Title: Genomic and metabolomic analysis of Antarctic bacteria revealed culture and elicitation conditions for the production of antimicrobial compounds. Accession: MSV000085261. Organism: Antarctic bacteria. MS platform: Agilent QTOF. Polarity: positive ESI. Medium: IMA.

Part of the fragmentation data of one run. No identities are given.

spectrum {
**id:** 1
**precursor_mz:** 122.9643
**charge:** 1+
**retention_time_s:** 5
'55.934' '100.0'; '67.934' '34.6'; '51.938' '33.1'; '68.937' '8.6'; '56.934' '6.9'; '53.939' '3.2'; '90.909' '3.0'
}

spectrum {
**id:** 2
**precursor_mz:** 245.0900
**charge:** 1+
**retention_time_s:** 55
'91.033' '100.0'; '65.025' '62.4'; '77.021' '56.1'; '92.034' '10.8'; '103.030' '10.7'; '70.923' '6.6'; '54.019' '6.6'; '66.026' '6.5'; '110.035' '6.4'; '75.004' '5.8';
'118.036' '5.5'; '157.021' '5.1'; '63.008' '4.7'; '128.034' '4.0'; '121.028' '4.0'; '121.058' '3.8'; '130.036' '3.5'; '69.043' '3.4'; '101.013' '3.2'; '67.962' '3.2';
'131.036' '3.0'
}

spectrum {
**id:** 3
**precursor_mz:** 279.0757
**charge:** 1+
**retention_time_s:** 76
'65.032' '100.0'; '77.031' '52.1'; '92.040' '33.0'; '151.037' '21.8'; '104.040' '21.0'; '51.017' '15.3'; '177.037' '14.2'; '75.014' '13.8'; '63.015' '13.6'; '66.027' '12.4';
'125.024' '10.3'; '190.045' '10.3'; '90.024' '8.0'; '152.039' '7.3'; '128.034' '7.3'; '91.027' '6.8'; '78.026' '6.5'; '188.037' '6.4'; '76.021' '6.0'; '102.022' '5.4';
'131.049' '5.4'; '127.040' '5.2'; '203.040' '5.2'; '205.053' '5.2'; '189.036' '5.1'; '101.025' '5.0'; '164.030' '4.3'; '150.033' '4.2'
}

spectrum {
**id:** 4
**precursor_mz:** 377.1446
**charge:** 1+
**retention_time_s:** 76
'157.059' '100.0'; '130.051' '61.1'; '171.059' '52.1'; '103.043' '42.2'; '170.056' '32.4'; '158.064' '29.6'; '159.073' '27.0'; '183.072' '26.7'; '184.067' '25.8'; '146.068' '22.6';
'156.043' '20.2'; '117.043' '18.8'; '186.084' '17.5'; '141.029' '15.4'; '132.067' '14.1'; '172.067' '13.8'; '143.045' '12.4'; '145.062' '12.3'; '131.050' '11.6'; '116.033' '11.3';
'168.051' '9.6'; '185.047' '9.4'; '74.944' '9.3'; '104.044' '9.0'; '107.062' '8.4'; '144.048' '7.3'; '147.073' '6.5'; '173.081' '6.4'
}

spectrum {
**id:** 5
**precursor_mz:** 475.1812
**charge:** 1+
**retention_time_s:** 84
'56.950' '100.0'; '80.980' '31.2'; '152.981' '31.2'; '109.003' '27.5'; '124.958' '25.6'; '98.950' '21.4'; '100.965' '20.1'; '110.983' '13.7'; '54.971' '12.2'; '128.986' '11.1';
'106.988' '5.1'; '125.961' '4.7'; '142.966' '4.3'; '110.003' '3.6'; '85.042' '3.0'
}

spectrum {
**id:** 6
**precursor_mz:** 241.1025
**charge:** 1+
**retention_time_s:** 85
'77.016' '100.0'; '128.017' '31.5'; '52.013' '12.8'; '91.028' '12.4'; '51.009' '11.9'; '101.006' '11.9'; '64.010' '8.2'; '103.030' '8.0'; '115.026' '7.8'; '116.015' '7.8';
'70.044' '7.2'; '65.022' '6.9'; '102.012' '6.9'; '170.021' '5.8'; '105.039' '5.1'; '141.028' '4.7'; '67.023' '4.7'; '132.021' '4.4'; '129.016' '4.2'; '78.013' '4.2';
'113.007' '3.9'; '130.026' '3.9'; '105.015' '3.2'
}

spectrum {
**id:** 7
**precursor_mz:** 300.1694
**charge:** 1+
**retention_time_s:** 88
'77.029' '100.0'; '130.049' '88.9'; '103.042' '64.1'; '128.033' '29.8'; '131.053' '27.5'; '91.042' '18.0'; '115.039' '14.3'; '104.044' '13.3'; '78.032' '10.9'; '51.016' '10.3';
'117.007' '9.3'; '95.035' '6.4'; '65.030' '4.8'; '154.053' '4.7'; '241.063' '4.6'; '132.065' '4.5'; '89.030' '3.8'; '140.026' '3.6'; '55.010' '3.6'; '144.054' '3.2';
'55.048' '3.2'; '158.040' '3.2'; '121.061' '3.2'; '82.055' '3.1'
}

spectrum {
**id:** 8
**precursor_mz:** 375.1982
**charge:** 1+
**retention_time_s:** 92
'93.045' '100.0'; '55.041' '68.0'; '130.028' '62.0'; '124.985' '57.2'; '98.948' '51.8'; '121.069' '49.3'; '104.020' '45.3'; '115.021' '41.2'; '81.046' '38.0'; '69.051' '35.6';
'106.044' '26.4'; '79.031' '26.2'; '105.040' '19.4'; '136.028' '14.9'; '172.835' '12.3'; '156.023' '11.2'; '136.012' '8.8'; '192.986' '7.5'; '123.077' '6.6'; '108.123' '3.3'
}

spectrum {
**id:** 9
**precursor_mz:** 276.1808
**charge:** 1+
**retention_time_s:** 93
'119.008' '100.0'; '92.003' '49.1'; '64.999' '31.3'; '136.030' '30.4'; '55.044' '22.2'; '76.996' '18.7'; '120.009' '15.9'; '77.018' '15.4'; '145.040' '11.5'; '102.009' '11.0';
'109.030' '9.7'; '67.013' '9.0'; '137.033' '8.4'; '94.020' '7.8'; '106.040' '7.2'; '93.006' '7.0'; '93.051' '6.8'; '71.033' '6.7'; '65.024' '6.7'; '70.011' '6.3';
'91.031' '6.0'; '55.015' '4.4'; '64.002' '4.2'; '108.970' '4.0'; '78.000' '3.3'; '90.024' '3.3'; '230.028' '3.2'; '53.028' '3.1'
}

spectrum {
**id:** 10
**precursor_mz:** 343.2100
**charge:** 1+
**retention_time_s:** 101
'69.004' '100.0'; '55.031' '93.8'; '53.016' '53.1'; '79.023' '28.6'; '57.009' '28.3'; '67.027' '23.7'; '61.005' '20.3'; '65.011' '14.7'; '54.995' '11.8'; '81.032' '10.1';
'120.037' '9.7'; '77.007' '9.2'; '128.997' '9.0'; '67.011' '8.7'; '99.003' '8.2'; '144.965' '8.0'; '206.009' '8.0'; '91.014' '7.9'; '53.063' '7.0'; '96.990' '6.9';
'109.860' '6.8'; '83.014' '6.6'; '126.999' '6.4'; '108.043' '5.9'; '80.997' '5.7'; '156.014' '5.4'; '71.019' '5.4'; '166.999' '4.9'
}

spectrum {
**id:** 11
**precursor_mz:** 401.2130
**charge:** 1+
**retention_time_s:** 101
'54.995' '100.0'; '55.031' '92.3'; '71.020' '82.4'; '147.967' '81.7'; '136.003' '72.8'; '110.962' '69.9'; '141.012' '66.8'; '97.024' '64.3'; '86.965' '63.9'; '53.015' '57.3';
'93.033' '55.4'; '69.039' '54.6'; '135.968' '52.4'; '129.017' '47.7'; '134.941' '47.0'; '57.010' '45.8'; '79.019' '42.1'; '110.024' '40.6'; '117.022' '38.8'; '134.015' '38.4';
'118.997' '33.5'; '108.000' '32.5'; '114.005' '31.7'; '92.016' '31.2'; '81.001' '31.1'; '201.994' '29.9'; '145.015' '29.6'; '153.005' '29.1'
}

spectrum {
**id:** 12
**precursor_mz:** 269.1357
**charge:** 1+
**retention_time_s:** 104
'65.038' '100.0'; '91.053' '41.1'; '115.053' '26.6'; '68.995' '21.5'; '77.038' '16.0'; '51.022' '9.8'; '63.023' '9.6'; '75.021' '9.3'; '139.051' '7.4'; '103.054' '7.3';
'140.056' '6.6'; '67.016' '6.0'; '66.041' '6.0'; '107.048' '5.6'; '92.055' '5.0'; '89.041' '5.0'; '53.039' '4.5'; '81.036' '4.2'; '131.046' '3.9'; '116.062' '3.8';
'55.016' '3.8'; '79.016' '3.5'; '128.058' '3.5'; '56.962' '3.4'; '53.001' '3.4'; '165.076' '3.1'; '113.019' '3.1'
}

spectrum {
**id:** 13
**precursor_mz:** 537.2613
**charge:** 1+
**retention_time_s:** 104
'62.981' '100.0'; '149.015' '30.6'; '80.980' '12.6'; '127.004' '12.1'; '182.072' '11.2'; '177.048' '9.3'; '141.080' '8.9'; '125.007' '8.2'; '104.992' '8.2'; '150.073' '8.0';
'67.052' '7.8'; '83.047' '7.6'; '69.030' '7.3'; '86.094' '6.4'; '236.079' '6.3'; '126.008' '5.9'; '205.076' '5.5'; '188.999' '5.4'; '107.008' '5.4'; '313.023' '5.1';
'91.052' '5.0'; '68.994' '4.9'; '130.060' '4.8'; '181.065' '4.6'; '120.055' '4.5'; '200.089' '4.5'; '73.015' '4.3'; '83.081' '4.3'
}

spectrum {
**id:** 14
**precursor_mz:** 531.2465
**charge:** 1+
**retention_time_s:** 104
'56.964' '100.0'; '181.052' '58.4'; '100.990' '46.4'; '98.974' '27.5'; '139.042' '17.5'; '137.063' '17.4'; '109.030' '17.1'; '135.046' '16.7'; '124.988' '15.5'; '157.053' '13.0';
'81.000' '12.7'; '54.985' '10.3'; '147.092' '9.3'; '121.031' '9.2'; '105.002' '8.9'; '86.096' '6.7'; '153.019' '6.7'; '107.015' '5.6'; '143.002' '4.7'; '133.036' '3.8';
'82.004' '3.6'; '99.973' '3.4'; '183.044' '3.3'; '101.997' '3.3'; '68.997' '3.1'; '136.049' '3.0'
}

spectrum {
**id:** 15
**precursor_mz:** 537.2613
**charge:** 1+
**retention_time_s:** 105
'62.982' '100.0'; '149.016' '23.9'; '205.077' '11.8'; '73.013' '10.1'; '147.028' '9.9'; '131.068' '9.0'; '91.051' '7.8'; '120.078' '7.6'; '71.061' '6.9'; '394.088' '6.8';
'83.046' '6.4'; '147.042' '6.3'; '234.912' '6.3'; '227.122' '6.3'; '195.051' '6.0'; '127.018' '5.1'; '172.070' '5.1'; '175.114' '5.0'; '157.078' '4.9'; '122.093' '4.7';
'150.983' '4.3'; '206.091' '4.2'; '136.063' '4.1'; '137.017' '4.0'; '128.046' '3.9'; '289.169' '3.9'; '244.104' '3.8'; '81.029' '3.7'
}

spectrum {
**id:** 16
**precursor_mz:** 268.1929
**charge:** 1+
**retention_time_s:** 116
'167.072' '100.0'; '118.063' '97.3'; '77.038' '83.3'; '168.077' '77.8'; '91.052' '70.1'; '66.046' '60.7'; '117.058' '37.9'; '51.022' '32.4'; '169.085' '32.4'; '80.048' '29.8';
'166.065' '29.3'; '107.059' '25.4'; '128.056' '23.1'; '140.048' '21.8'; '183.090' '19.2'; '130.067' '19.1'; '65.038' '18.2'; '92.048' '18.0'; '129.070' '17.7'; '93.055' '17.2';
'116.059' '15.2'; '182.082' '15.2'; '154.063' '14.6'; '90.032' '14.5'; '53.038' '13.9'; '106.064' '13.2'; '89.038' '13.0'; '81.055' '12.9'
}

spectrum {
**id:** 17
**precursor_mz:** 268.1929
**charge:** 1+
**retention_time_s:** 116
'167.071' '100.0'; '118.065' '79.3'; '77.038' '68.9'; '91.054' '61.8'; '66.046' '58.1'; '168.080' '57.6'; '117.057' '37.3'; '65.038' '36.5'; '107.059' '23.8'; '154.065' '21.7';
'53.037' '21.4'; '80.049' '21.2'; '79.054' '21.1'; '139.051' '20.1'; '128.060' '18.7'; '129.064' '18.5'; '166.063' '17.6'; '108.059' '16.8'; '92.056' '16.6'; '115.052' '15.8';
'51.022' '15.5'; '93.058' '15.4'; '141.067' '14.6'; '81.055' '12.9'; '104.047' '12.4'; '127.056' '12.1'; '183.088' '12.1'; '78.042' '11.7'
}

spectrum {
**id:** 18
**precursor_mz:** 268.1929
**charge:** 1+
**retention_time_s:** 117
'167.070' '100.0'; '168.077' '71.2'; '77.037' '65.7'; '66.045' '53.5'; '118.064' '49.2'; '117.056' '43.0'; '91.053' '37.4'; '80.049' '32.7'; '65.037' '23.1'; '169.086' '21.6';
'166.063' '18.6'; '182.092' '16.0'; '107.058' '15.6'; '93.055' '14.5'; '114.044' '14.0'; '89.034' '13.6'; '141.050' '13.2'; '130.065' '11.1'; '155.075' '10.9'; '127.052' '10.9';
'129.067' '10.8'; '78.038' '10.6'; '51.022' '10.3'; '104.047' '10.0'; '92.056' '9.7'; '119.068' '9.2'; '61.009' '8.8'; '79.050' '8.1'
}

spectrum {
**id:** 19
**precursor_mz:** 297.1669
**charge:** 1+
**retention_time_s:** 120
'130.047' '100.0'; '103.040' '43.2'; '67.043' '29.1'; '80.043' '26.0'; '55.046' '21.5'; '89.027' '20.4'; '69.058' '19.4'; '158.040' '19.3'; '56.958' '18.9'; '116.034' '16.1';
'168.056' '14.9'; '65.031' '8.0'; '167.049' '7.8'; '77.029' '7.8'; '185.077' '7.4'; '51.017' '6.6'; '91.041' '4.3'
}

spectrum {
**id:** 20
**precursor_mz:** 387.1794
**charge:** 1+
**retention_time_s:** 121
'105.059' '100.0'; '77.030' '60.9'; '79.046' '50.7'; '103.042' '23.5'; '136.046' '13.3'; '91.043' '12.1'; '106.060' '7.0'; '119.022' '5.6'; '51.015' '5.1'; '67.046' '4.0';
'93.060' '3.9'; '80.049' '3.8'
}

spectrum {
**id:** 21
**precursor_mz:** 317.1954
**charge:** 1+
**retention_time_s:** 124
'55.012' '100.0'; '55.049' '47.5'; '73.021' '14.5'; '57.027' '6.4'; '79.046' '5.9'; '69.065' '5.7'; '77.029' '5.0'; '67.049' '4.0'; '82.031' '3.9'; '85.015' '3.7';
'230.064' '3.4'; '65.031' '3.3'
}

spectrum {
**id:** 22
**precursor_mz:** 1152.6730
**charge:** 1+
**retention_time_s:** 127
'1152.671' '100.0'; '1053.594' '48.7'; '1054.609' '26.8'; '740.421' '16.4'; '1055.611' '11.1'; '641.337' '9.7'; '1009.564' '9.0'; '1134.646' '9.0'; '1035.584' '8.4'; '639.366' '8.3';
'1135.654' '8.0'; '1134.675' '7.7'; '807.471' '7.3'; '920.554' '7.2'; '597.323' '5.5'; '741.408' '5.2'; '1036.559' '5.0'; '522.279' '4.9'; '435.244' '4.5'; '598.344' '4.2';
'642.357' '4.2'; '1024.573' '3.9'; '1109.649' '3.9'; '1123.651' '3.9'; '579.332' '3.8'; '696.382' '3.7'; '441.234' '3.7'; '1036.607' '3.7'
}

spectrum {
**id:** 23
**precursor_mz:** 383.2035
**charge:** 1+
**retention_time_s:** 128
'105.068' '100.0'; '107.045' '53.3'; '133.088' '48.0'; '218.092' '33.7'; '299.050' '18.4'; '270.126' '4.4'
}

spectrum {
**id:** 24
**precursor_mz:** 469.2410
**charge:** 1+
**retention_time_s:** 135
'70.063' '100.0'; '120.082' '80.1'; '110.070' '60.6'; '377.238' '47.9'; '143.085' '45.6'; '55.054' '37.5'; '343.069' '32.9'; '117.065' '29.8'; '272.120' '28.5'; '243.150' '26.4';
'209.113' '24.4'; '71.081' '22.1'; '121.047' '21.5'; '105.071' '20.7'; '161.056' '19.8'; '134.098' '19.4'; '170.055' '15.5'; '130.074' '13.0'; '221.103' '8.9'; '222.110' '8.5'
}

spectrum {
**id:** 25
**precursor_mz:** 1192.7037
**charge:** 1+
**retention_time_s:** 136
'1192.700' '100.0'; '1079.606' '58.9'; '1080.618' '35.3'; '754.416' '20.5'; '641.339' '11.0'; '1081.614' '10.2'; '1174.690' '10.1'; '1061.592' '7.7'; '1036.609' '6.9'; '653.371' '6.7';
'755.413' '6.6'; '441.221' '6.2'; '1038.568' '5.7'; '1033.591' '5.5'; '540.294' '5.3'; '946.582' '5.3'; '1035.594' '5.2'; '1175.700' '5.0'; '328.139' '5.0'; '747.466' '4.2';
'1082.616' '4.1'; '1149.682' '4.0'; '992.583' '4.0'; '833.488' '4.0'; '926.468' '3.9'; '1017.611' '3.8'; '481.246' '3.8'; '1039.567' '3.8'
}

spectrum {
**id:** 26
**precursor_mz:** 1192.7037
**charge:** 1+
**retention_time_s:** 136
'1192.701' '100.0'; '1079.614' '39.4'; '1080.617' '32.1'; '754.419' '17.4'; '1174.681' '9.8'; '641.336' '8.6'; '754.450' '8.1'; '1061.604' '7.9'; '755.415' '7.5'; '1175.674' '6.5';
'1081.644' '6.3'; '1038.550' '5.4'; '1035.573' '5.3'; '1081.604' '5.0'; '642.348' '4.2'; '925.481' '4.2'; '653.383' '4.2'; '1148.660' '4.0'; '534.312' '3.8'; '1033.601' '3.7';
'736.425' '3.5'; '1149.644' '3.4'; '623.314' '3.4'; '1062.585' '3.3'; '597.314' '3.2'; '554.323' '3.2'; '773.391' '3.2'; '902.548' '3.1'
}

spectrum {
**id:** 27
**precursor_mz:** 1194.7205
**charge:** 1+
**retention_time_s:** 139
'1194.715' '100.0'; '1081.633' '49.9'; '1082.634' '36.2'; '754.422' '10.1'; '1150.688' '7.6'; '1083.632' '7.6'; '1176.693' '7.4'; '635.391' '6.6'; '536.319' '5.7'; '1084.620' '5.4';
'710.412' '5.3'; '1151.687' '5.2'; '949.598' '5.1'; '1064.610' '5.1'; '641.337' '4.3'; '994.607' '4.3'; '976.580' '4.2'; '948.599' '4.0'; '563.328' '4.0'; '755.435' '4.0';
'653.372' '4.0'; '1177.713' '3.9'; '605.322' '3.8'; '755.461' '3.8'; '1038.572' '3.5'; '540.294' '3.5'; '1039.601' '3.5'; '1063.619' '3.4'
}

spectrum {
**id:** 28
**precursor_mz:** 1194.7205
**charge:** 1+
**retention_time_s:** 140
'1194.717' '100.0'; '1081.625' '48.6'; '1082.636' '25.1'; '754.419' '11.9'; '641.342' '11.0'; '1083.637' '8.9'; '1177.693' '8.6'; '1176.683' '8.2'; '1038.544' '8.1'; '1064.603' '8.0';
'653.367' '8.0'; '1038.611' '7.5'; '704.452' '7.1'; '554.317' '6.7'; '755.429' '6.4'; '863.497' '6.3'; '1037.598' '6.2'; '1020.601' '6.1'; '1083.700' '6.1'; '925.474' '6.0';
'637.353' '6.0'; '994.607' '6.0'; '948.596' '5.3'; '500.221' '5.2'; '623.337' '5.2'; '1019.619' '5.2'; '635.354' '5.0'; '555.319' '5.0'
}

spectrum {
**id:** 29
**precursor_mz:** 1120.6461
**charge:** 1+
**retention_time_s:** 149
'1120.640' '100.0'; '1007.554' '84.1'; '1008.562' '51.0'; '566.303' '15.1'; '989.541' '13.0'; '1102.625' '11.0'; '679.373' '10.9'; '874.523' '10.7'; '561.319' '10.1'; '1103.633' '8.9';
'1009.548' '8.5'; '490.305' '8.4'; '1090.617' '7.4'; '284.218' '7.1'; '789.430' '7.0'; '674.405' '7.0'; '945.544' '6.8'; '920.511' '6.2'; '653.384' '5.8'; '464.277' '5.7';
'990.558' '5.5'; '921.535' '5.5'; '504.302' '5.4'; '623.323' '5.4'; '946.547' '5.2'; '623.351' '5.1'; '213.088' '5.1'; '207.077' '5.0'
}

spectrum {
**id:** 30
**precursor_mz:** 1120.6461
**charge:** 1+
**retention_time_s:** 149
'1120.642' '100.0'; '1007.561' '70.2'; '1008.556' '43.9'; '86.097' '12.2'; '1009.562' '11.9'; '989.549' '11.6'; '874.511' '10.7'; '736.402' '10.1'; '623.332' '10.1'; '566.312' '9.2';
'1102.615' '8.1'; '907.460' '7.3'; '379.230' '7.1'; '540.298' '6.9'; '761.419' '6.3'; '790.431' '6.2'; '653.382' '6.0'; '1002.541' '6.0'; '567.310' '6.0'; '674.408' '6.0';
'807.437' '5.7'; '679.337' '5.6'; '566.273' '5.3'; '990.532' '5.3'; '479.282' '4.9'; '805.391' '4.6'; '1020.548' '4.6'; '654.373' '4.6'
}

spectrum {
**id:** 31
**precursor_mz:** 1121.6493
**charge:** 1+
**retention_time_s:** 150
'1121.642' '100.0'; '1008.557' '67.5'; '1009.571' '19.2'; '991.535' '16.1'; '566.299' '15.6'; '561.308' '14.2'; '310.132' '12.1'; '623.320' '11.0'; '635.327' '10.6'; '737.420' '10.0';
'875.509' '10.0'; '680.399' '9.7'; '1103.656' '9.6'; '1007.551' '9.4'; '491.264' '9.1'; '294.138' '8.9'; '978.534' '8.4'; '1103.601' '8.3'; '1092.610' '8.1'; '746.395' '8.1';
'908.463' '7.7'; '674.416' '7.7'; '284.219' '7.6'; '408.202' '7.6'; '195.071' '7.5'; '964.578' '7.5'; '408.165' '7.3'; '508.316' '7.0'
}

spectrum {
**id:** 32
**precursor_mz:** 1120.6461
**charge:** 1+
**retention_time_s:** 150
'1120.637' '100.0'; '1007.556' '67.1'; '1008.562' '32.6'; '566.301' '19.3'; '874.508' '16.1'; '990.547' '16.0'; '674.397' '15.6'; '86.098' '15.3'; '561.323' '14.0'; '989.542' '13.3';
'623.334' '12.8'; '1009.564' '12.6'; '920.527' '11.9'; '284.213' '11.4'; '762.429' '11.4'; '761.421' '11.1'; '736.416' '10.7'; '319.172' '10.4'; '566.265' '10.0'; '1021.540' '9.8';
'1102.623' '9.7'; '945.533' '9.4'; '1103.626' '9.1'; '971.530' '9.1'; '735.349' '9.0'; '921.505' '8.9'; '554.314' '8.8'; '679.383' '8.4'
}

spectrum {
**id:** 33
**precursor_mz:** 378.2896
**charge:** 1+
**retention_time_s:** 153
'167.100' '100.0'; '168.105' '53.4'; '184.129' '52.0'; '55.063' '39.2'; '93.071' '27.8'; '107.076' '21.4'; '185.130' '17.9'; '183.123' '17.6'; '81.069' '16.5'; '195.121' '13.3';
'92.065' '10.2'; '80.061' '9.5'; '118.072' '8.8'; '169.109' '8.6'; '210.141' '7.7'; '119.081' '6.8'; '134.096' '6.0'; '108.083' '5.4'; '166.092' '5.0'; '54.042' '4.8';
'156.104' '4.5'; '55.026' '4.4'; '70.074' '4.1'; '77.050' '3.7'; '212.148' '3.5'; '56.066' '3.5'; '196.136' '3.5'; '130.083' '3.2'
}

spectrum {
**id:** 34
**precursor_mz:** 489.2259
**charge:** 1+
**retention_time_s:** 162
'105.070' '100.0'; '79.054' '16.0'; '77.038' '10.4'; '106.072' '9.4'; '91.053' '9.4'; '103.053' '7.1'; '119.049' '4.4'
}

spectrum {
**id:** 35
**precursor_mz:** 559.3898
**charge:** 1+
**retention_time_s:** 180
'198.127' '100.0'; '371.245' '73.4'; '514.318' '45.5'; '199.132' '40.5'; '158.095' '25.3'; '356.216' '24.8'; '515.324' '23.0'; '355.213' '22.8'; '214.158' '22.4'; '372.250' '22.3';
'498.284' '20.9'; '184.109' '20.9'; '357.233' '18.9'; '341.201' '18.8'; '499.289' '18.2'; '528.331' '16.7'; '174.126' '14.7'; '529.330' '14.1'; '342.201' '13.7'; '316.187' '13.1';
'216.161' '8.7'; '182.092' '8.5'; '473.268' '7.4'; '516.321' '6.9'; '327.181' '6.9'; '484.270' '6.4'; '513.299' '6.3'; '200.139' '6.2'
}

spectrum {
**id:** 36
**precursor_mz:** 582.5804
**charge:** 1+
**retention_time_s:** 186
'57.079' '100.0'; '70.076' '52.3'; '88.092' '52.0'; '71.098' '43.9'; '85.116' '22.8'; '102.109' '11.6'; '55.064' '10.6'; '69.080' '9.2'; '95.101' '8.5'; '67.065' '7.4';
'311.343' '7.4'; '81.083' '7.1'; '58.084' '6.5'; '71.080' '6.0'; '58.074' '5.5'; '489.711' '4.8'; '73.040' '4.7'; '86.121' '3.4'; '169.104' '3.1'; '231.127' '3.0';
'310.372' '3.0'
}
